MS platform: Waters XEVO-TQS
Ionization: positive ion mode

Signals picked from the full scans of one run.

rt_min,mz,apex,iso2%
7.96,81.619,5.3e7,-
7.96,394.738,5.2e7,-
7.96,394.610,5.1e7,-
7.96,394.930,4.4e7,-
7.96,395.058,3.7e7,-
7.98,166.514,6.0e7,-
7.98,394.546,4.7e7,-
8.02,334.756,3.6e7,-
8.03,126.308,1.3e8,-
8.03,759.467,3.3e7,-
8.07,125.476,1.3e8,-
8.09,125.412,4.7e7,-
8.21,683.426,3.7e7,-
8.47,832.242,2.9e7,-
8.53,760.235,3.0e7,-
8.61,240.266,2.8e7,-
8.64,362.666,3.0e7,-
8.72,609.433,3.5e7,-
8.76,536.141,2.8e7,-
8.78,832.690,2.7e7,-
8.81,833.138,2.8e7,-
8.83,832.818,3.0e7,-
8.83,535.885,2.9e7,-
8.85,832.754,3.1e7,-
8.85,832.946,2.9e7,-
8.91,832.242,3.0e7,-
8.93,734.248,3.4e7,-
8.93,609.433,3.1e7,-
8.93,686.435,2.7e7,-
8.99,487.685,3.0e7,-
9.01,240.394,2.7e7,-
9.02,612.313,3.0e7,-
9.04,240.330,2.9e7,-
9.06,240.074,2.7e7,-
9.08,760.235,2.9e7,-
9.10,240.138,2.9e7,-
9.10,535.821,2.9e7,-
9.10,734.312,2.8e7,-
9.10,409.461,2.8e7,-
9.10,736.680,2.6e7,-
9.12,692.323,3.1e7,-
9.14,832.754,2.8e7,-
9.14,515.850,2.8e7,-
9.18,832.306,2.8e7,-
9.25,362.666,3.1e7,-
9.27,686.435,2.9e7,-
9.29,736.745,2.8e7,-
9.31,240.138,2.9e7,-
9.33,715.750,2.9e7,-
9.33,536.141,2.7e7,-
9.33,832.434,2.6e7,-
9.37,832.562,2.8e7,-
9.37,240.330,2.8e7,-
9.40,515.850,2.6e7,-
9.42,715.622,2.8e7,-
9.46,609.433,3.3e7,-
9.46,536.077,2.9e7,-
9.52,833.074,2.8e7,-
9.52,831.602,2.8e7,-
9.52,536.205,2.8e7,-
9.60,714.406,3.2e7,-
9.65,715.686,2.9e7,-
9.65,832.562,2.7e7,-
9.67,515.850,2.6e7,-
9.75,715.622,2.9e7,-
9.77,833.010,2.8e7,-
9.92,832.498,2.9e7,-
